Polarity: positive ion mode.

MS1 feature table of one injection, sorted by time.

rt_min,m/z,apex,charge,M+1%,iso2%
11.03,558.174,3.8e1,-,-,-
11.04,111.519,2.2e1,-,-,-
11.05,561.179,3.1e1,-,-,-
11.08,115.965,2.3e1,-,-,-
11.10,561.179,3.1e1,-,-,-
11.10,335.247,3.0e1,-,-,-
11.10,430.882,2.5e1,-,-,-
11.10,775.424,2.2e1,-,-,-
11.11,494.323,3.5e1,-,-,-
11.12,561.169,3.4e1,-,-,-
11.12,500.271,3.0e1,-,-,-
11.12,186.963,2.5e1,-,-,-
11.13,130.969,2.2e1,-,-,-
11.15,158.962,5.1e1,1,17,-
11.15,355.282,2.4e1,-,-,-
11.16,701.367,6.5e1,1,27,-
11.16,561.180,3.9e1,-,-,-
11.16,619.259,2.6e1,1,57,-
11.17,182.972,2.1e1,-,-,-
11.17,563.174,2.1e1,-,-,-
11.18,523.352,4.6e1,-,-,-
11.18,1024.593,4.6e1,-,-,-
11.18,128.952,2.7e1,-,-,-
11.19,467.130,2.8e1,-,-,-
11.19,1046.553,2.6e1,-,-,-
11.19,240.100,2.2e1,-,-,-
11.20,452.239,6.3e1,-,-,-
11.20,1024.570,4.2e1,-,-,-
11.20,229.050,2.2e1,-,-,-
11.21,561.170,4.5e1,-,-,-
11.21,559.171,4.4e1,-,-,-
11.21,983.535,4.2e1,-,-,-
11.21,494.328,2.8e1,-,-,-
11.21,502.322,2.1e1,-,-,-
11.22,469.230,7.9e1,1,33,-
11.22,1025.600,3.1e1,-,-,-
11.22,1063.423,2.2e1,1,59,-
11.23,982.534,6.8e1,-,-,-
11.23,528.242,6.0e1,-,-,-
11.23,506.258,5.4e1,-,-,-
11.23,581.289,3.5e1,-,-,-
11.23,302.975,2.3e1,-,-,-
11.24,984.563,2.0e1,-,-,-
11.26,366.378,2.7e1,-,-,-
11.27,580.290,6.7e1,-,-,-
11.27,992.612,4.7e1,-,-,-
11.27,141.966,3.0e1,-,-,-
11.27,544.278,2.0e1,-,-,-
11.28,500.276,6.6e1,-,-,-
11.28,115.964,2.2e1,-,-,-
11.28,1014.556,2.0e1,-,-,-
11.29,338.276,5.2e1,-,-,-
11.29,569.238,2.2e1,-,-,-
11.30,997.616,3.6e1,1,47,-
11.30,141.961,3.2e1,-,-,-
11.31,100.507,2.4e1,-,-,-
11.31,619.257,5.0e1,-,-,-
11.32,412.210,6.0e1,-,-,-
11.32,548.286,3.7e1,1,51,-
11.32,546.786,3.5e1,1,49,-
11.32,620.266,3.2e1,-,-,-
11.32,184.072,2.8e1,-,-,-
11.32,575.237,2.3e1,-,-,-
11.32,548.799,2.1e1,-,-,-
11.33,1039.673,6.9e1,1,66,-
11.33,412.203,6.5e1,-,-,-
11.33,240.100,5.3e1,-,-,-
11.33,547.290,4.8e1,2,36,-
11.33,545.787,2.8e1,-,-,-
11.33,184.986,2.2e1,-,-,-
11.34,287.631,3.6e1,2,39,-
11.36,139.990,3.0e1,-,-,-
11.36,413.205,2.0e1,-,-,-
11.37,601.260,6.6e1,-,-,-
11.37,243.213,2.5e1,-,-,-
11.37,633.196,7.1e1,-,-,-
11.37,637.193,5.2e1,1,35,-
11.37,558.173,2.1e1,-,-,-
11.38,601.266,7.6e1,-,-,-
11.38,561.270,7.0e1,-,-,-
11.38,632.196,4.4e1,-,-,-
11.38,528.245,2.8e1,-,-,-
11.38,471.135,2.1e1,-,-,-
11.39,596.306,3.2e1,1,53,-
11.40,635.201,8.2e1,-,-,-
11.40,602.260,3.1e1,-,-,-
11.40,530.260,2.7e1,-,-,-
11.40,983.568,2.3e1,-,-,-
11.40,143.964,2.0e1,-,-,-
11.41,505.251,5.9e1,-,-,-
11.41,498.308,4.9e1,-,-,-
11.41,568.231,4.4e1,-,-,-
11.41,547.356,4.0e1,-,-,-
11.41,637.202,3.3e1,-,-,-
11.41,515.316,2.9e1,-,-,-
11.41,262.229,2.6e1,-,-,-
11.41,1054.598,2.3e1,-,-,-
11.41,535.221,2.1e1,-,-,-
11.41,229.044,2.0e1,-,-,-
11.42,511.258,6.1e1,-,-,-
11.42,460.286,3.8e1,-,-,-
11.42,355.281,3.7e1,-,-,-
11.42,506.265,2.9e1,-,-,-
11.42,1075.480,2.6e1,-,-,-
11.42,543.779,2.4e1,-,-,-
11.42,293.210,2.3e1,-,-,-
11.42,309.213,2.1e1,-,-,-
11.42,992.601,5.5e1,1,64,-
11.42,1057.642,4.4e1,-,-,-
11.42,259.204,3.4e1,-,-,-
11.42,453.242,2.7e1,-,-,-
11.42,243.208,2.5e1,-,-,-
11.42,309.209,2.3e1,-,-,-
11.43,275.202,3.6e1,-,-,-
11.43,139.987,3.2e1,-,-,-
11.43,545.270,2.4e1,-,-,-
11.44,701.369,5.6e1,-,-,-
11.46,263.235,2.1e1,-,-,-
11.47,471.147,3.1e1,-,-,-
11.47,530.253,2.7e1,-,-,-
11.48,141.966,3.3e1,-,-,-
11.48,139.990,3.1e1,-,-,-
11.49,637.214,2.3e1,-,-,-
11.50,507.269,7.1e1,-,-,-
11.50,568.229,4.1e1,-,-,-
11.51,539.296,7.2e1,-,-,-
11.51,511.254,5.8e1,-,-,-
11.51,571.238,3.2e1,-,-,-
11.51,498.317,2.4e1,-,-,-
11.51,366.367,2.4e1,-,-,-
11.51,534.214,2.3e1,-,-,-
11.51,572.243,2.2e1,-,-,-
11.52,546.367,7.3e1,-,-,-
11.52,512.240,2.0e1,-,-,-
11.53,561.179,3.6e1,-,-,-
11.53,1074.497,2.2e1,-,-,-
11.53,1053.626,6.4e1,-,-,-
11.53,955.574,5.2e1,-,-,-
11.53,559.170,4.3e1,-,-,-
11.53,1024.567,3.9e1,-,-,-
11.53,569.228,3.5e1,-,-,-
11.53,243.211,3.1e1,-,-,-
11.53,410.188,2.9e1,-,-,-
11.53,994.588,2.6e1,-,-,-
11.53,241.193,2.6e1,-,-,-
11.53,545.792,2.4e1,-,-,-
11.53,543.779,2.3e1,-,-,-
11.53,501.275,2.2e1,-,-,-
11.53,467.129,2.2e1,-,-,-
11.54,505.252,9.0e1,-,-,-
11.54,1075.501,4.4e1,-,-,-
11.54,997.624,4.2e1,-,-,-
11.54,553.280,3.4e1,-,-,-
11.54,515.320,3.3e1,-,-,-
11.54,1010.503,2.6e1,-,-,-
11.54,635.189,2.3e1,-,-,-
11.54,1014.575,2.3e1,-,-,-
11.55,259.208,5.5e1,-,-,-
11.55,1011.521,5.1e1,1,78,-
11.55,471.144,4.0e1,-,-,-
11.55,530.262,3.7e1,-,-,-
11.55,1041.556,3.3e1,-,-,-
11.55,1043.567,3.2e1,-,-,-
11.55,506.268,3.1e1,-,-,-
11.55,540.753,2.3e1,-,-,-
11.56,508.269,3.5e1,-,-,-
11.56,563.186,3.5e1,-,-,-
11.56,469.128,3.0e1,-,-,-
11.56,1065.438,2.7e1,-,-,-
11.56,1076.491,2.3e1,-,-,-
11.57,1024.589,6.1e1,-,-,-
11.57,1077.507,3.5e1,1,78,-
11.57,1076.513,2.3e1,-,-,-
11.57,1033.506,2.0e1,-,-,-
11.58,412.213,6.2e1,-,-,-
11.58,1026.602,4.9e1,-,-,-
11.58,508.275,4.5e1,-,-,-
11.58,546.782,3.4e1,-,-,-
11.58,1048.580,3.0e1,1,60,-
11.58,1080.519,2.8e1,-,-,-
11.58,539.753,2.1e1,-,-,-
11.58,413.225,1.9e1,-,-,-
11.59,1040.666,4.3e1,-,-,-
11.59,287.627,3.2e1,2,34,-
11.59,548.294,3.4e1,2,65,-
11.59,338.280,2.1e1,-,-,-
11.60,545.783,3.4e1,-,-,-
11.62,471.227,6.2e1,-,-,-
11.63,405.268,2.4e1,-,-,-
11.64,309.028,2.6e1,-,-,-
11.64,366.376,2.1e1,-,-,-
11.64,601.256,3.2e1,-,-,-
11.65,431.193,3.5e1,-,-,-
11.65,553.284,3.5e1,-,-,-
11.65,128.951,2.1e1,-,-,-
11.65,617.250,2.0e1,-,-,-
11.66,568.229,8.2e1,-,-,-
11.66,544.277,7.7e1,2,38,-
11.66,511.248,7.6e1,1,29,-
11.66,243.214,5.6e1,-,-,-
11.66,800.434,4.7e1,2,75,-
11.66,431.201,4.3e1,-,-,-
11.66,286.119,3.5e1,-,-,-
11.66,1083.538,2.6e1,-,-,-
11.66,406.183,2.2e1,-,-,-
11.66,801.930,2.0e1,-,-,-
11.66,799.946,1.9e1,-,-,-
11.67,569.238,6.0e1,1,39,90
11.67,309.210,3.8e1,-,-,-
11.67,633.201,3.0e1,1,40,-
11.67,311.034,3.0e1,-,-,-
11.67,596.303,2.0e1,-,-,-
11.67,309.036,2.0e1,-,-,-
11.68,580.289,5.7e1,-,-,-
11.68,139.988,3.5e1,-,-,-
11.69,561.277,2.5e1,-,-,-
11.70,141.962,3.4e1,-,-,-
11.71,279.234,8.3e1,-,-,-
11.74,158.963,6.0e1,-,-,-
11.74,143.957,2.3e1,-,-,-
11.75,366.375,2.3e1,-,-,-
11.75,279.230,7.6e1,-,-,-
11.75,111.520,3.0e1,-,-,-
11.76,619.286,6.2e1,1,38,11
11.77,651.216,2.4e1,-,-,-
11.78,579.294,7.0e1,-,-,-
11.78,186.965,3.1e1,-,-,-
11.79,158.965,5.4e1,-,-,-
11.80,1102.556,3.1e1,2,106,-
11.81,520.339,4.2e1,1,39,-
11.81,478.301,2.2e1,-,-,-
11.81,1102.816,4.3e1,2,68,-
11.81,100.508,2.9e1,-,-,-
11.81,141.959,2.9e1,-,-,-
11.82,507.269,3.7e1,-,-,-
11.82,140.995,2.2e1,-,-,-
11.83,280.231,2.1e1,-,-,-
11.85,454.294,5.9e1,1,26,-
11.85,471.257,3.7e1,-,-,-
11.85,974.509,2.0e1,1,60,-
11.87,141.955,3.0e1,-,-,-
11.87,143.960,2.5e1,-,-,-
11.87,113.015,2.0e1,-,-,-
11.88,507.277,3.1e1,-,-,-
11.88,184.988,3.0e1,-,-,-
11.88,115.965,2.7e1,-,-,-
11.90,455.223,3.4e1,-,-,-
11.94,529.250,3.6e1,-,-,-
11.95,113.963,3.0e1,-,-,-
11.98,529.259,6.0e1,-,-,-
11.99,507.270,4.5e1,-,-,-
11.99,415.227,3.8e1,-,-,-
12.00,471.249,4.7e1,1,26,-
12.03,145.953,2.3e1,-,-,-
12.03,113.966,3.4e1,-,-,-
12.06,184.988,2.5e1,-,-,-
12.07,113.964,3.2e1,-,-,-
12.07,445.314,3.0e1,-,-,-
12.08,484.384,3.1e1,-,-,-
12.08,143.961,3.1e1,-,-,-
12.09,139.989,5.2e1,-,-,-
12.09,579.296,5.0e1,-,-,-
12.09,313.250,4.6e1,-,-,-
12.09,380.328,2.9e1,-,-,-
12.10,335.266,8.6e1,-,-,-
12.10,357.263,6.2e1,-,-,-
12.10,436.287,3.1e1,-,-,-
12.10,456.288,2.4e1,-,-,-
12.10,440.357,2.1e1,-,-,-
12.11,703.401,2.0e1,-,-,-
12.12,401.285,4.6e1,-,-,-
12.12,597.305,2.0e1,-,-,-
12.14,480.303,4.5e1,-,-,-
12.14,598.281,2.1e1,-,-,-
12.17,415.223,2.4e1,-,-,-
12.17,115.968,2.1e1,-,-,-
12.18,436.283,6.4e1,-,-,-
12.18,128.953,2.4e1,-,-,-
12.19,524.358,4.0e1,-,-,-
12.20,262.148,2.4e1,-,-,-
12.22,519.321,3.9e1,-,-,-
12.23,598.265,3.4e1,-,-,-
12.23,499.340,3.1e1,-,-,-
12.23,297.139,2.2e1,-,-,-
12.25,580.286,2.4e1,-,-,-
12.25,186.965,3.2e1,-,-,-
12.25,619.279,2.2e1,-,-,-
12.26,597.304,3.6e1,-,-,-
12.27,579.292,8.4e1,-,-,-
12.27,139.986,3.6e1,-,-,-
12.27,113.964,2.8e1,-,-,-
12.31,415.223,3.0e1,-,-,-
12.32,335.254,6.7e1,-,-,-
12.32,141.958,3.3e1,-,-,-
12.33,433.236,3.8e1,-,-,-
12.33,340.355,2.4e1,-,-,-
12.38,113.965,3.7e1,-,-,-
12.39,186.972,2.5e1,-,-,-
12.42,340.360,3.3e1,-,-,-
12.42,703.395,2.4e1,-,-,-
12.44,182.969,2.7e1,-,-,-
12.46,140.992,2.4e1,-,-,-
12.46,544.331,2.0e1,-,-,-
12.47,111.520,3.9e1,-,-,-
12.47,113.966,2.8e1,-,-,-
12.47,336.266,2.2e1,-,-,-
12.49,335.259,7.2e1,-,-,-
12.52,539.324,3.2e1,-,-,-
12.53,539.315,3.4e1,-,-,-
12.54,337.279,2.1e1,-,-,-
12.56,158.963,4.1e1,1,18,-
12.56,143.959,3.9e1,-,-,-
12.57,113.963,2.7e1,-,-,-
12.59,115.966,3.3e1,-,-,-
12.59,301.144,2.9e1,-,-,-
12.62,149.026,3.8e1,-,-,-
12.62,141.959,2.8e1,-,-,-
12.62,113.966,2.5e1,-,-,-
12.65,546.316,4.2e1,-,-,-
12.67,184.988,4.1e1,-,-,-
12.71,839.498,2.1e1,-,-,-
12.72,112.514,2.1e1,-,-,-
12.74,111.520,4.0e1,-,-,-
12.74,335.256,3.0e1,-,-,-
12.75,186.972,2.3e1,-,-,-
12.77,143.961,3.7e1,-,-,-
12.77,545.381,2.1e1,-,-,-
12.78,622.371,6.3e1,1,42,-
12.78,589.377,2.7e1,-,-,-
12.78,303.687,2.3e1,-,-,-
12.79,588.367,7.8e1,1,38,-
12.80,139.989,6.9e1,-,-,-
12.80,335.262,3.5e1,-,-,-
12.80,113.965,3.0e1,-,-,-
12.82,813.452,2.1e1,-,-,-
12.85,340.360,5.0e1,-,-,-
12.85,812.455,3.2e1,-,-,-
12.85,158.961,2.7e1,-,-,-
12.87,491.286,3.2e1,-,-,-
12.88,471.252,2.1e1,-,-,-
12.89,340.356,4.2e1,-,-,-
12.90,182.967,2.6e1,-,-,-
12.92,812.464,4.5e1,-,-,-
12.98,271.185,1.9e1,-,-,-
12.99,140.996,2.6e1,-,-,-
13.00,338.278,8.8e1,-,-,-
13.01,546.330,7.9e1,-,-,-
13.01,813.474,3.2e1,-,-,-
13.01,565.209,3.6e1,-,-,-
13.01,112.517,2.5e1,-,-,-
13.01,720.363,2.3e1,-,-,-
13.02,509.287,8.6e1,-,-,-
13.02,497.307,2.4e1,1,42,-
13.03,747.432,8.7e1,1,47,33
13.03,545.387,8.4e1,-,-,-
13.03,829.430,4.1e1,-,-,-
13.03,115.965,2.8e1,-,-,-
13.03,719.367,2.7e1,2,93,-
13.03,789.427,2.3e1,-,-,-
13.04,927.428,4.3e1,1,55,-
13.04,532.262,3.0e1,-,-,-
13.04,869.451,2.1e1,-,-,-
13.05,693.458,9.2e1,-,-,-
13.05,335.258,7.9e1,1,26,-
13.05,588.364,7.4e1,1,27,-
13.05,901.475,5.7e1,2,95,-
13.05,271.190,3.9e1,-,-,-
13.05,902.967,3.8e1,-,-,-
13.05,464.216,3.5e1,2,46,-
13.05,926.430,3.3e1,-,-,-
13.05,303.688,3.2e1,-,-,-
13.05,975.447,2.1e1,-,-,-
13.06,271.086,4.7e1,-,-,-
13.06,622.369,4.5e1,-,-,-
13.06,900.488,2.5e1,-,-,-
13.06,1029.371,2.0e1,-,-,-
13.07,466.220,7.6e1,-,-,-
13.07,140.997,2.7e1,-,-,-
13.08,340.360,3.3e1,-,-,-
13.10,742.468,2.9e1,1,59,-
13.10,186.977,2.7e1,-,-,-
13.12,141.987,2.6e1,-,-,-
13.12,182.966,2.5e1,-,-,-
13.12,546.386,3.8e1,-,-,-
13.12,340.353,2.1e1,-,-,-
13.13,595.298,6.4e1,-,-,-
13.13,693.451,5.7e1,-,-,-
13.13,897.495,4.5e1,1,36,-
13.14,891.544,5.4e1,-,-,-
13.15,812.463,4.9e1,-,-,-
13.15,335.146,2.7e1,-,-,-
13.15,141.958,2.3e1,-,-,-
13.15,869.464,2.2e1,-,-,-
13.15,337.151,2.2e1,-,-,-
13.15,551.362,2.1e1,-,-,-
13.18,143.965,4.8e1,-,-,-
13.18,261.223,2.9e1,-,-,-
13.19,158.964,2.3e1,-,-,-
13.19,419.262,1.9e1,-,-,-
13.20,839.508,2.4e1,-,-,-
